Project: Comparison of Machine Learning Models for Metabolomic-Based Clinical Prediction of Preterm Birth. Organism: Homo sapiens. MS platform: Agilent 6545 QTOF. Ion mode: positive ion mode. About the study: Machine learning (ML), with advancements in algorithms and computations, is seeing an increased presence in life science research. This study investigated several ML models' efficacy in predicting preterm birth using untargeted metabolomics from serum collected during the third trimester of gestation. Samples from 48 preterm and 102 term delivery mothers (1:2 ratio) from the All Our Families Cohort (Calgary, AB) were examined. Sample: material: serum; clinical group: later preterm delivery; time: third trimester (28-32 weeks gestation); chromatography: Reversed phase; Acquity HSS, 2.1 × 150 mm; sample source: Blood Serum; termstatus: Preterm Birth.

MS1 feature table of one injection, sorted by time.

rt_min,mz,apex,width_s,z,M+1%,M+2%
12.90,521.418,3.5e2,3,-,-,-
12.90,461.271,2.8e2,6,-,-,-
12.91,145.985,3.4e2,6,-,-,-
12.92,91.504,4.6e2,4,-,-,-
12.94,514.445,4.2e2,5,-,-,-
12.94,582.205,3.8e2,1,-,-,-
12.94,584.487,3.7e2,4,-,-,-
12.94,274.273,3.7e2,13,-,-,-
12.95,408.307,3.3e2,2,-,-,-
12.96,591.385,9.1e2,4,1,34,-
12.96,613.366,3.8e2,3,-,-,-
12.96,559.394,3.5e2,2,-,-,-
12.96,583.393,8.9e2,3,1,32,-
12.96,586.502,7.0e2,4,-,-,-
12.96,441.296,5.0e2,7,-,-,-
12.96,537.411,4.9e2,3,-,-,-
12.96,541.384,4.4e2,3,-,-,-
12.96,175.954,4.1e2,6,-,-,-
12.96,343.221,3.7e2,2,-,-,-
12.96,398.218,3.4e2,6,-,-,-
12.96,605.375,3.3e2,1,-,-,-
12.96,543.398,2.6e2,2,-,-,-
12.97,140.068,1.2e3,5,-,-,-
12.97,437.192,1.2e3,7,-,-,-
12.97,449.141,6.3e2,3,-,-,-
12.97,515.369,5.7e2,3,-,-,-
12.97,517.128,4.1e2,2,-,-,-
12.97,447.902,3.8e2,16,-,-,-
12.97,492.373,3.4e2,4,-,-,-
12.97,615.458,3.1e2,2,-,-,-
12.97,401.135,2.7e2,1,-,-,-
12.98,107.966,1.2e3,111,-,-,-
12.98,607.390,1.2e3,3,1,32,-
12.98,513.351,6.4e2,4,-,-,-
12.98,489.354,6.3e2,3,-,-,-
12.98,493.324,4.4e2,3,-,-,-
12.98,881.755,3.2e2,4,-,-,-
12.98,659.376,3.4e2,2,-,-,-
12.98,617.473,3.2e2,2,-,-,-
12.98,537.350,2.6e2,2,-,-,-
12.99,313.166,3.4e2,6,-,-,-
12.99,438.195,3.3e2,3,-,-,-
13.00,354.193,4.0e2,7,-,-,-
13.00,362.924,3.5e2,8,-,-,-
13.00,294.938,5.2e2,34,-,-,-
13.00,379.915,4.2e2,57,-,-,-
13.03,328.918,3.1e2,3,-,-,-
13.04,145.985,3.1e2,7,-,-,-
13.05,464.893,3.3e2,14,-,-,-
13.05,429.404,6.1e2,4,-,-,-
13.06,243.884,5.2e2,5,-,-,-
13.06,114.956,3.3e2,3,-,-,-
13.06,85.941,3.3e2,2,-,-,-
13.06,514.445,4.6e2,8,-,-,-
13.06,101.964,3.3e2,3,-,-,-
13.06,157.083,3.1e2,5,-,-,-
13.07,98.962,1.4e3,5,-,-,-
13.07,338.340,3.5e2,2,-,-,-
13.07,461.272,3.0e2,6,-,-,-
13.07,284.909,3.7e2,4,-,-,-
13.07,91.504,3.0e2,2,-,-,-
13.08,126.967,3.9e2,6,-,-,-
13.08,115.964,2.7e2,3,-,-,-
13.10,441.296,3.0e2,5,-,-,-
13.11,339.182,1.2e3,7,1,24,-
13.11,140.068,1.1e3,4,-,-,-
13.11,260.932,4.0e2,25,-,-,-
13.11,617.473,4.0e2,3,-,-,-
13.11,396.905,3.9e2,15,-,-,-
13.12,585.408,1.4e3,3,1,33,-
13.12,513.351,4.3e2,3,-,-,-
13.12,535.395,4.0e2,2,-,-,-
13.12,881.754,3.9e2,3,-,-,-
13.12,491.369,1.2e3,4,1,28,-
13.12,407.169,7.3e2,6,-,-,-
13.12,615.458,3.6e2,2,-,-,-
13.13,586.503,5.2e2,4,-,-,-
13.13,607.390,4.1e2,3,-,-,-
13.13,328.918,3.1e2,7,-,-,-
13.14,341.177,4.8e2,6,-,-,-
13.15,311.928,4.2e2,28,-,-,-
13.15,118.086,2.8e2,6,-,-,-
13.15,274.273,3.1e2,3,-,-,-
13.17,388.210,5.0e2,54,-,-,-
13.17,552.634,3.0e2,5,-,-,-
13.17,157.083,2.8e2,4,-,-,-
13.19,461.272,3.0e2,6,-,-,-
13.19,175.954,2.6e2,1,-,-,-
13.21,396.905,3.0e2,3,-,-,-
13.22,708.510,3.1e2,8,-,-,-
13.25,145.985,3.8e2,10,-,-,-
13.27,101.071,2.6e2,4,-,-,-
13.28,447.902,3.7e2,40,-,-,-
13.28,464.892,3.0e2,8,-,-,-
13.29,430.912,4.5e2,118,-,-,-
13.31,396.905,2.9e2,3,-,-,-
13.32,111.020,3.7e2,12,-,-,-
13.32,118.086,3.0e2,3,-,-,-
13.36,128.963,2.9e2,2,-,-,-
13.38,269.208,3.9e2,41,-,-,-
13.40,111.020,4.0e2,3,-,-,-
13.40,563.426,3.1e2,4,-,-,-
13.42,311.927,2.7e2,2,-,-,-
13.43,464.893,2.9e2,5,-,-,-
13.48,101.071,2.7e2,4,-,-,-
13.49,311.928,3.3e2,6,-,-,-
13.50,90.976,3.9e2,16,-,-,-
13.52,366.137,2.8e2,3,-,-,-
13.53,187.983,3.4e2,9,-,-,-
13.53,260.932,3.0e2,6,-,-,-
13.58,306.893,2.8e2,6,-,-,-
13.58,298.345,2.5e2,5,-,-,-
13.62,366.137,2.8e2,4,-,-,-
13.63,116.972,3.2e2,5,-,-,-
13.63,260.931,2.9e2,3,-,-,-
13.63,118.085,2.7e2,3,-,-,-
13.68,483.306,4.4e2,3,-,-,-
13.68,125.972,2.7e2,9,-,-,-
13.69,260.932,2.8e2,5,-,-,-
13.70,75.945,2.9e2,3,-,-,-
13.72,157.083,3.1e2,3,-,-,-
13.74,90.976,3.1e2,6,-,-,-
13.75,298.346,2.9e2,9,-,-,-
13.75,466.534,2.6e2,2,-,-,-
13.78,617.473,2.9e2,3,-,-,-
13.79,244.885,3.2e2,13,-,-,-
13.79,116.972,3.1e2,4,-,-,-
13.81,70.991,3.2e2,3,-,-,-
13.82,285.912,2.7e2,4,-,-,-
13.84,113.947,3.9e2,9,-,-,-
13.85,466.534,2.7e2,6,-,-,-
13.86,57.934,3.0e2,3,-,-,-
13.86,101.071,3.9e2,7,-,-,-
13.88,495.567,4.6e2,67,-,-,-
13.88,75.945,3.0e2,8,-,-,-
13.88,447.902,2.5e2,5,-,-,-
13.89,160.949,3.4e2,4,-,-,-
13.89,157.083,2.7e2,4,-,-,-
13.89,260.932,2.7e2,3,-,-,-
13.89,100.112,2.4e2,2,-,-,-
13.92,105.953,1.1e3,94,-,-,-
13.92,145.985,4.8e2,79,-,-,-
13.93,323.884,3.0e2,3,-,-,-
13.96,75.945,3.7e2,3,-,-,-
13.96,102.954,3.3e2,2,-,-,-
13.97,337.104,4.5e2,96,-,-,-
13.97,160.949,2.9e2,4,-,-,-
13.99,633.147,3.3e2,1,-,-,-
14.02,298.345,3.9e2,7,-,-,-
14.05,86.941,2.9e2,4,-,-,-
14.05,285.912,3.0e2,3,-,-,-
14.06,323.883,3.0e2,4,-,-,-
14.07,617.473,4.6e2,16,-,-,-
14.07,64.015,2.9e2,2,-,-,-
14.07,447.902,2.7e2,7,-,-,-
14.07,252.973,3.6e2,15,-,-,-
14.07,341.198,3.5e2,2,-,-,-
14.08,461.271,3.3e2,6,-,-,-
14.09,382.224,5.1e2,4,-,-,-
14.09,519.401,2.7e2,2,-,-,-
14.09,708.509,2.6e2,3,-,-,-
14.10,388.210,5.2e2,14,-,-,-
14.10,147.952,3.3e2,29,-,-,-
14.13,90.976,4.3e2,18,-,-,-
14.14,144.963,3.0e2,6,-,-,-
14.15,365.135,1.3e3,110,-,-,-
14.17,379.916,2.7e2,5,-,-,-
14.17,285.911,3.1e2,12,-,-,-
14.18,412.319,4.8e2,214,-,-,-
14.18,298.345,3.5e2,7,-,-,-
14.19,418.328,4.5e2,6,-,-,-
14.20,441.404,4.6e2,5,-,-,-
14.21,396.346,3.5e2,3,-,-,-
14.22,269.208,4.3e2,28,-,-,-
14.22,102.954,3.4e2,11,-,-,-
14.22,238.907,2.6e2,4,-,-,-
14.27,466.532,2.7e2,2,-,-,-
14.30,298.346,4.2e2,16,-,-,-
14.30,102.954,3.4e2,6,-,-,-
14.31,306.894,4.5e2,54,-,-,-
14.31,70.991,3.6e2,13,-,-,-
14.32,494.565,1.1e3,68,-,-,-
14.33,536.610,2.5e2,3,-,-,-
14.34,144.962,2.7e2,2,-,-,-
14.37,260.931,2.7e2,3,-,-,-
14.38,285.911,3.0e2,5,-,-,-
14.41,91.008,3.2e2,2,-,-,-
14.41,90.976,3.8e2,12,-,-,-
14.42,102.954,2.5e2,1,-,-,-
14.42,413.265,5.0e2,5,-,-,-
14.44,260.931,2.4e2,3,-,-,-
14.47,393.296,8.9e2,5,-,-,-
14.47,90.976,3.8e2,2,-,-,-
14.50,101.071,3.8e2,11,-,-,-
14.56,246.880,2.7e2,3,-,-,-
14.57,299.138,3.9e2,5,-,-,-
14.60,523.599,9.5e2,56,-,-,-
14.61,101.071,3.1e2,3,-,-,-
14.62,298.345,3.1e2,6,-,-,-
14.63,461.271,3.3e2,2,-,-,-
14.67,619.489,6.0e2,7,-,-,-
14.69,190.978,3.6e2,10,-,-,-
14.69,339.344,8.4e2,7,-,-,-
14.70,118.950,2.8e2,5,-,-,-
14.71,59.930,3.8e2,9,-,-,-
14.72,84.946,1.4e3,15,-,-,-
14.72,92.006,1.2e3,10,-,-,-
14.72,115.942,3.5e2,5,-,-,-
14.73,202.978,7.7e2,9,-,-,-
14.73,147.952,6.6e2,13,-,-,-
14.73,86.941,5.0e2,16,-,-,-
14.74,118.086,4.3e2,16,-,-,-
14.74,146.956,4.0e2,9,-,-,-
14.74,97.953,3.9e2,8,-,-,-
14.74,117.959,1.1e3,13,-,-,-
14.74,128.963,9.8e2,16,-,-,-
14.74,70.495,6.5e2,7,-,-,-
14.74,494.810,4.2e2,9,-,-,-
14.75,244.885,8.0e2,16,-,-,-
14.75,93.503,4.5e2,6,-,-,-
14.75,287.905,3.5e2,3,-,-,-
14.75,87.936,1.2e3,13,-,-,-
14.75,102.954,7.5e2,14,-,-,-
14.75,116.972,5.6e2,21,-,-,-
14.75,215.889,3.8e2,10,-,-,-
14.75,302.897,3.0e2,5,-,-,-
14.76,285.911,7.7e2,12,-,-,-
14.76,112.018,7.1e2,8,-,-,-
14.76,71.492,4.9e2,7,-,-,-
14.76,453.783,4.7e2,8,-,-,-
14.76,79.997,4.5e2,8,-,-,-
14.76,74.938,4.5e2,10,-,-,-
14.76,83.997,4.1e2,6,-,-,-
14.76,99.512,3.4e2,5,-,-,-
14.76,288.904,3.1e2,3,-,-,-
14.76,145.984,2.8e2,4,-,-,-
14.76,111.020,1.2e3,12,-,-,-
14.76,165.991,4.7e2,10,-,-,-
14.77,57.934,9.1e2,15,-,-,-
14.77,113.947,8.1e2,12,-,-,-
14.77,71.990,6.9e2,9,-,-,-
14.77,125.972,6.8e2,14,-,-,-
14.78,78.999,1.2e3,8,-,-,-
14.78,138.980,1.0e3,9,-,-,-
14.78,100.076,7.7e2,10,-,-,-
14.78,75.945,6.6e2,15,-,-,-
14.78,296.294,3.4e2,10,-,-,-
14.79,252.972,5.6e2,26,-,-,-
14.79,158.154,3.2e2,2,-,-,-
14.81,241.889,2.9e2,6,-,-,-
14.81,415.210,3.9e2,11,-,-,-
14.82,281.247,9.6e2,10,-,-,-
14.83,163.075,3.9e2,8,-,-,-
14.83,654.430,3.7e2,11,-,-,-
14.83,432.236,2.4e2,2,-,-,-
14.88,299.257,2.7e2,4,-,-,-
14.90,876.799,4.5e2,9,-,-,-
14.91,653.427,9.7e2,12,-,-,-
14.91,317.267,4.4e2,10,-,-,-
14.92,619.488,5.5e2,12,-,-,-
14.92,655.423,4.2e2,11,-,-,-
14.94,423.250,3.8e2,20,-,-,-
14.98,395.219,4.0e2,11,-,-,-
14.99,380.207,4.7e2,15,-,-,-
14.99,146.980,2.8e2,3,-,-,-
15.02,141.958,3.8e2,6,-,-,-
15.06,881.754,4.4e2,2,-,-,-
15.06,294.938,3.4e2,5,-,-,-
15.24,118.123,3.1e2,4,-,-,-
15.40,118.123,2.8e2,3,-,-,-
15.76,925.014,2.9e2,17,-,-,-
16.19,925.013,3.2e2,8,-,-,-
16.31,430.912,2.8e2,2,-,-,-
16.38,925.014,2.9e2,5,-,-,-
16.45,430.913,2.4e2,5,-,-,-
16.53,118.123,3.1e2,8,-,-,-
16.55,430.913,2.6e2,3,-,-,-
16.56,925.014,3.0e2,7,-,-,-
16.58,143.033,3.0e2,4,-,-,-
16.76,118.123,3.3e2,4,-,-,-
16.87,925.013,2.7e2,11,-,-,-
16.92,118.123,2.8e2,4,-,-,-
16.95,143.033,2.8e2,2,-,-,-
16.96,338.339,2.9e2,2,-,-,-
17.01,118.123,2.2e2,2,-,-,-
17.13,430.911,2.6e2,4,-,-,-
17.23,118.123,3.6e2,6,-,-,-
17.30,967.063,2.8e2,4,-,-,-
17.32,143.033,3.7e2,4,-,-,-
17.35,118.123,3.1e2,3,-,-,-
17.38,925.015,2.9e2,4,-,-,-
17.55,118.123,3.8e2,10,-,-,-
17.55,925.014,3.0e2,9,-,-,-
17.64,118.123,3.3e2,6,-,-,-
17.64,925.013,2.9e2,5,-,-,-
17.71,925.014,3.4e2,5,-,-,-
17.77,118.123,3.3e2,8,-,-,-
18.03,143.033,3.7e2,12,-,-,-
18.04,925.014,3.0e2,15,-,-,-
18.08,925.015,3.1e2,4,-,-,-
18.18,118.123,4.0e2,22,-,-,-
18.21,925.013,2.8e2,7,-,-,-
18.29,143.033,3.7e2,4,-,-,-
18.30,118.123,3.5e2,3,-,-,-
18.40,143.033,2.9e2,2,-,-,-
18.48,430.912,2.6e2,2,-,-,-
18.52,967.063,2.7e2,4,-,-,-
18.69,967.063,2.6e2,3,-,-,-
18.69,430.911,2.8e2,7,-,-,-
18.77,143.033,3.4e2,4,-,-,-
18.77,430.911,3.4e2,9,-,-,-
18.83,925.014,3.1e2,37,-,-,-
